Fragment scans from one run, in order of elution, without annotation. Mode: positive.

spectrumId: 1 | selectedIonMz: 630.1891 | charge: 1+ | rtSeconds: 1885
#	mz	height
1	164.9208	28
2	170.8214	23
3	314.7084	30
4	334.3230	24
5	337.8375	24
6	453.9774	37
7	454.9712	100
8	521.6570	28
//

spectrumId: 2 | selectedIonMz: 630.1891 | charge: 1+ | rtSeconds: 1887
#	mz	height
1	208.9407	10
2	223.0407	19
3	224.1198	11
4	225.0352	25
5	311.1004	16
6	341.4062	18
7	345.1708	9
8	346.1210	12
9	356.1652	11
10	357.1736	26
11	371.1584	52
12	372.2510	38
13	373.0825	84
14	445.2940	14
15	446.2733	18
16	447.2260	33
17	454.9342	10
18	517.4070	47
19	518.3731	20
20	529.3035	8
21	543.3970	14
22	544.9146	30
23	556.4641	8
24	567.3006	9
25	570.2824	30
26	571.4415	24
27	572.4838	30
28	573.1211	19
29	588.6252	12
30	589.4337	9
31	593.8721	13
32	595.1485	81
33	611.4774	50
34	612.5329	100
35	613.5085	30
36	615.4416	10
//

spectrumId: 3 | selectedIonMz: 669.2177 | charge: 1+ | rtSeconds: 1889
#	mz	height
1	277.0039	7
2	295.3494	17
3	301.2935	9
4	313.3227	7
5	329.3360	7
6	340.2216	11
7	381.2328	11
8	384.3690	7
9	395.3557	7
10	396.3781	7
11	409.3138	9
12	475.2191	25
13	484.5538	11
14	497.3173	11
15	499.3640	10
16	507.3949	8
17	539.4659	7
18	545.6476	9
19	549.5233	10
20	568.4847	7
21	571.6703	24
22	582.6552	9
23	584.2313	25
24	593.5385	19
25	595.4296	8
26	609.2979	27
27	610.9230	23
28	611.5821	58
29	628.3618	8
30	632.5214	8
31	633.4939	12
32	640.0881	7
33	650.7842	34
34	651.6379	100
35	652.4677	49
36	660.6592	8
//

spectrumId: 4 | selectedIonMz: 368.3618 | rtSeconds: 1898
#	mz	height
1	101.1348	8
2	104.9914	14
3	106.0860	25
4	121.9626	10
5	128.9516	14
6	164.9198	14
7	183.2345	9
8	193.0206	16
9	193.8084	8
10	195.0353	25
11	206.9769	37
12	218.9521	8
13	323.3301	35
14	327.0794	11
15	340.3561	100
16	350.3406	95
//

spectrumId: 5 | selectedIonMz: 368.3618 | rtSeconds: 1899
#	mz	height
1	268.0036	4
2	279.2591	4
3	297.2180	61
4	307.3606	4
5	308.1935	10
6	309.2109	20
7	310.3055	7
8	315.2624	12
9	324.4046	4
10	327.0723	6
11	333.2990	8
12	340.4177	18
13	350.3584	100
14	351.2597	55
//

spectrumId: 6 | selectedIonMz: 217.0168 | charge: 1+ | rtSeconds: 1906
#	mz	height
1	111.0000	7
2	114.9509	6
3	129.0602	12
4	135.1746	7
5	147.1476	12
6	155.0557	60
7	157.0616	100
8	157.9425	13
9	161.1235	4
10	173.0959	77
11	175.0127	14
12	176.0721	26
13	198.1054	8
14	199.1532	72
15	200.1613	11
//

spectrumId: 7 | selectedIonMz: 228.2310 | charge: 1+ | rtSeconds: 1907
#	mz	height
1	88.0923	25
2	98.0670	5
3	102.0637	10
4	110.0953	6
5	114.1106	9
6	124.0549	5
7	128.0676	79
8	147.1590	5
9	151.9777	4
10	156.1685	19
11	158.1070	10
12	163.1248	5
13	168.0026	31
14	170.0708	24
15	172.1263	5
16	174.0440	9
17	175.1709	7
18	181.2049	12
19	182.0931	7
20	183.1566	6
21	184.1813	6
22	186.0466	27
23	193.1676	57
24	194.0512	4
25	210.1220	100
26	211.1157	78
27	211.9749	4
28	213.2492	7
//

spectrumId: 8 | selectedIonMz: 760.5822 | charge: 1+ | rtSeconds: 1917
#	mz	height
1	184.0027	100
2	504.8442	4
3	675.7148	20
4	702.5715	6
5	742.6686	13
6	743.6625	6
//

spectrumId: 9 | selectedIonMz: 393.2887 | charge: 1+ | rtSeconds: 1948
#	mz	height
1	72.0231	6
2	109.0506	4
3	113.0405	22
4	114.0086	20
5	123.0588	6
6	137.0458	4
7	148.9230	83
8	149.8998	84
9	150.9320	45
10	167.0230	13
11	167.9140	16
12	169.0241	16
13	261.2001	4
14	262.1277	14
15	263.1148	11
16	279.1473	13
17	280.1393	60
18	281.1165	100
19	327.2911	4
20	333.1208	15
21	335.3111	16
22	357.2980	8
23	375.3684	73
24	376.3413	12
25	384.6501	4
//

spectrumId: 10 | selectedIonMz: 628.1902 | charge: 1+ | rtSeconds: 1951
#	mz	height
1	175.1245	8
2	223.0421	19
3	241.0473	10
4	269.1694	9
5	341.3251	100
6	342.3891	27
7	355.2189	36
8	371.0392	82
9	389.1760	8
10	439.3253	10
11	445.0994	21
12	453.4690	37
13	473.4688	13
14	539.4228	9
15	543.1563	39
16	543.7894	12
17	555.5813	8
18	557.3531	10
19	568.3733	20
20	569.2266	11
21	570.7195	54
22	585.1992	11
23	586.0287	8
24	587.0020	26
25	592.3607	27
26	593.3433	46
27	596.6652	8
28	601.9671	8
29	604.7803	8
30	606.2117	12
31	607.5880	10
32	609.6244	25
33	610.5043	50
34	611.4266	61
35	618.6204	14
36	619.6724	12
//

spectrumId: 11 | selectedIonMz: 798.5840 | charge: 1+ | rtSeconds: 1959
#	mz	height
1	184.0374	9
2	222.1067	9
3	391.2823	7
4	407.7928	8
5	426.3608	7
6	440.3530	8
7	457.3588	6
8	537.0627	7
9	591.4641	33
10	599.6664	38
11	613.5845	23
12	615.6024	8
13	629.5763	8
14	657.7430	9
15	675.6852	8
16	697.6125	31
17	708.8865	7
18	711.8051	7
19	712.6570	7
20	713.6040	21
21	714.4965	6
22	738.6666	9
23	739.7017	27
24	740.5560	7
25	741.4723	8
26	751.5647	7
27	762.8418	17
28	768.2272	6
29	768.8634	7
30	772.2143	7
31	776.7581	11
32	780.8058	44
33	781.6785	21
34	782.5936	9
35	789.5050	8
36	798.5828	100
//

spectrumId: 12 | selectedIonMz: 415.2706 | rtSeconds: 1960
#	mz	height
1	171.0049	14
2	172.0082	7
3	189.0153	30
4	190.0186	16
5	301.1402	45
6	302.1435	100
7	303.1461	22
8	326.9661	5
9	415.2705	62
//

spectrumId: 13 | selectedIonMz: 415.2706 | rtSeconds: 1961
#	mz	height
1	188.9895	5
2	301.1141	32
3	302.1106	100
4	303.1313	26
5	326.9693	8
6	397.3075	20
7	398.2394	7
//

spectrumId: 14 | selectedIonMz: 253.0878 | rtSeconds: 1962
#	mz	height
1	59.0405	15
2	128.9473	4
3	138.1149	11
4	150.9999	5
5	153.1263	6
6	168.9586	6
7	175.0601	8
8	177.0576	7
9	189.1685	4
10	193.0638	33
11	193.9173	7
12	195.0862	43
13	196.2115	34
14	197.1337	5
15	207.1576	14
16	210.9765	79
17	217.1923	19
18	218.1692	4
19	225.2696	7
20	235.2269	100
21	236.2183	19
//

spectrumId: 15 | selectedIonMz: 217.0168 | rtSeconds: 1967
#	mz	height
1	115.0751	5
2	155.0995	37
3	157.0110	100
4	157.8866	5
5	173.1436	52
6	175.2200	6
7	176.0752	7
8	199.1471	52
9	200.1104	4
//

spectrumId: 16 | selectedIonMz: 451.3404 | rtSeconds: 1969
#	mz	height
1	209.1373	5
2	309.2429	4
3	311.2164	5
4	319.3108	4
5	333.0818	9
6	366.2901	6
7	367.0947	7
8	369.1034	5
9	377.4043	11
10	391.2454	16
11	392.1041	5
12	393.2953	11
13	406.6625	5
14	408.1557	8
15	409.2337	11
16	415.3371	9
17	419.4662	6
18	430.1258	5
19	433.3865	100
20	434.4170	17
21	443.1405	4
//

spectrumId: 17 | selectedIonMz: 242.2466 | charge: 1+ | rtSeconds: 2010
#	mz	height
1	102.1059	16
2	107.0613	8
3	112.1053	4
4	123.0490	5
5	168.1126	5
6	169.1179	4
7	180.1509	5
8	182.0677	11
9	182.9017	6
10	184.0500	6
11	187.0822	5
12	197.9834	5
13	200.0578	18
14	201.1880	10
15	207.1926	11
16	214.0763	24
17	214.9381	8
18	224.1084	100
19	225.1380	82
20	228.1634	5
//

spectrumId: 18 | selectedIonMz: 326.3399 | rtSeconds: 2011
#	mz	height
1	137.1083	5
2	151.0018	6
3	174.9713	5
4	237.9019	7
5	242.2378	5
6	245.0193	5
7	249.2066	10
8	250.9254	48
9	266.0100	21
10	267.1869	100
11	281.1360	6
12	282.3000	9
13	284.2321	24
14	290.1846	10
15	291.2924	9
16	298.2680	4
17	308.3010	49
18	309.2804	19
//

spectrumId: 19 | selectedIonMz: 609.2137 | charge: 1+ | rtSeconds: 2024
#	mz	height
1	323.1888	9
2	351.0524	8
3	355.1624	23
4	373.9577	8
5	384.4041	7
6	413.4110	7
7	433.4057	18
8	437.3227	7
9	445.0818	7
10	447.0717	8
11	463.4243	7
12	469.4239	13
13	489.4835	10
14	519.5880	8
15	520.5386	8
16	521.2708	9
17	522.9472	9
18	524.1984	25
19	525.0578	16
20	527.0078	16
21	537.5433	16
22	546.1442	10
23	549.4191	32
24	550.5076	26
25	551.3950	49
26	552.1547	22
27	553.4620	17
28	564.7845	7
29	565.8058	10
30	572.8066	15
31	573.7583	8
32	577.3857	8
33	590.8311	66
34	591.6135	100
35	592.4263	88
36	597.8075	8
//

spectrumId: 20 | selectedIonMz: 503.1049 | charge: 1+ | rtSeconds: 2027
#	mz	height
1	147.0652	44
2	149.0444	73
3	167.0550	5
4	221.0837	26
5	239.0950	5
6	281.0501	100
7	299.0605	43
8	326.9647	33
9	341.0166	22
10	344.9750	26
11	348.3610	6
12	359.0274	11
13	415.0356	45
//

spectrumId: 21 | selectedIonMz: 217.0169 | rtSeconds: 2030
#	mz	height
1	83.0908	5
2	110.9735	9
3	114.9926	22
4	129.0417	5
5	155.0324	66
6	156.0899	9
7	157.0343	100
8	157.9526	14
9	161.0744	5
10	172.9806	56
11	175.1140	18
12	176.0053	21
13	189.0520	7
14	198.0955	10
15	199.0362	83
16	199.8465	5
//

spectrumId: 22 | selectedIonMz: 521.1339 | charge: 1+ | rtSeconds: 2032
#	mz	height
1	281.0708	27
2	282.1580	14
3	283.0793	39
4	299.1190	4
5	301.1209	5
6	417.1248	5
7	458.4197	4
8	461.4655	7
9	463.5190	7
10	476.9440	4
11	502.5183	44
12	503.4677	51
13	504.4612	18
14	505.1917	100
//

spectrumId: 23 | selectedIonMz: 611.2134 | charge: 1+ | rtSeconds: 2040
#	mz	height
1	217.0841	5
2	221.2731	6
3	281.9089	9
4	283.2838	9
5	355.1664	55
6	356.0667	100
7	357.0641	9
8	372.2343	12
9	383.3055	5
10	411.3105	5
11	452.1839	5
12	473.2240	6
13	479.3604	5
14	503.2518	5
15	506.4039	4
16	519.3030	5
17	526.0722	13
18	527.1447	8
19	528.4790	6
20	532.0642	6
21	537.2846	4
22	539.5989	6
23	548.4893	4
24	551.1749	30
25	552.0566	13
26	552.8145	7
27	553.5385	24
28	560.1745	8
29	570.5630	5
30	576.7239	6
31	577.9279	9
32	581.0604	5
33	593.3222	56
34	594.0873	25
35	594.7390	10
//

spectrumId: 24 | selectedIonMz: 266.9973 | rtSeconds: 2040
#	mz	height
1	169.0851	7
2	223.9775	31
3	224.9782	100
4	227.9244	17
5	237.9206	16
6	248.2441	7
7	249.2188	5
//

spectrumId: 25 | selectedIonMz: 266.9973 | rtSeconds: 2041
#	mz	height
1	109.1284	15
2	111.0313	10
3	123.1134	18
4	125.1217	5
5	128.9469	4
6	137.1088	5
7	138.9908	5
8	150.1762	8
9	151.1844	4
10	163.1984	6
11	164.1824	7
12	169.1476	19
13	178.1978	5
14	179.1238	5
15	185.1411	5
16	193.0951	5
17	195.1315	5
18	196.2280	5
19	203.1836	10
20	207.1022	18
21	209.1328	8
22	211.2238	10
23	221.2474	8
24	225.1665	6
25	232.2146	4
26	235.2259	5
27	247.3028	5
28	248.2572	68
29	249.2206	100
30	250.1700	17
//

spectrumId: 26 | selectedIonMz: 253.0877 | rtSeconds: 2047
#	mz	height
1	58.9616	12
2	120.9398	6
3	123.1026	6
4	138.0188	13
5	169.0370	6
6	177.1130	7
7	193.0066	55
8	194.9960	64
9	196.2115	26
10	207.1613	7
11	209.1872	4
12	210.9519	75
13	217.1678	17
14	218.1795	5
15	235.1202	100
16	236.2186	15
//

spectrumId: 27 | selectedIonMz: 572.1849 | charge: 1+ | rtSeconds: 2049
#	mz	height
1	373.1212	19
2	374.1628	7
3	375.1219	21
4	486.8207	6
5	507.2445	4
6	522.3135	6
7	523.1741	100
8	553.4305	5
9	554.5636	23
10	555.4706	8
11	563.2202	22
12	564.1234	6
//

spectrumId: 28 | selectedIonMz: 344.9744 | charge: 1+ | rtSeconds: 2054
#	mz	height
1	103.8527	31
2	104.1025	29
3	104.9917	42
4	109.0531	27
5	128.9533	100
6	135.1160	36
7	192.0937	28
8	228.7354	26
9	228.7561	26
10	259.7767	31
11	266.7206	35
12	302.9172	29
13	309.8480	29
14	330.1265	31
//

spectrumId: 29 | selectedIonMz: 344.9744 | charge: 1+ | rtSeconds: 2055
#	mz	height
1	93.0812	9
2	131.0515	8
3	135.1318	22
4	149.0346	12
5	153.1219	9
6	163.1801	10
7	175.0653	18
8	177.0983	17
9	189.1128	20
10	197.1575	8
11	200.1356	10
12	203.1458	26
13	205.1066	25
14	207.1650	10
15	213.1635	11
16	216.2004	12
17	217.0897	20
18	219.1988	15
19	223.1053	10
20	237.2007	20
21	241.1885	11
22	243.1010	13
23	247.1480	10
24	257.0840	12
25	263.0590	64
26	271.1123	16
27	275.2193	11
28	285.2070	25
29	287.0343	25
30	301.0441	11
31	302.7525	24
32	313.2967	46
33	317.3137	8
34	327.1244	100
35	328.0490	10
36	335.9270	15
//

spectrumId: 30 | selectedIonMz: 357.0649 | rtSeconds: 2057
#	mz	height
1	128.9527	4
2	184.2054	8
3	212.2369	8
4	266.9982	19
5	267.9985	14
6	268.9950	64
7	285.0082	18
8	286.0093	16
9	287.0059	59
10	316.8564	3
11	326.8519	4
12	338.3407	12
13	339.3444	3
14	341.0365	3
15	357.0665	100
//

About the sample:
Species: Homo sapiens
Instrument: LTQ Orbitrap Velos
Preparation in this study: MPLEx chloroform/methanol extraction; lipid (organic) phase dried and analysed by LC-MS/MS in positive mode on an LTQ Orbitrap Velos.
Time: 7 hours
Material: Calu-3 2B4 cells
Treatment: MERS-CoV delta4b mutant infection
Method: lipidomics, positive mode
Study: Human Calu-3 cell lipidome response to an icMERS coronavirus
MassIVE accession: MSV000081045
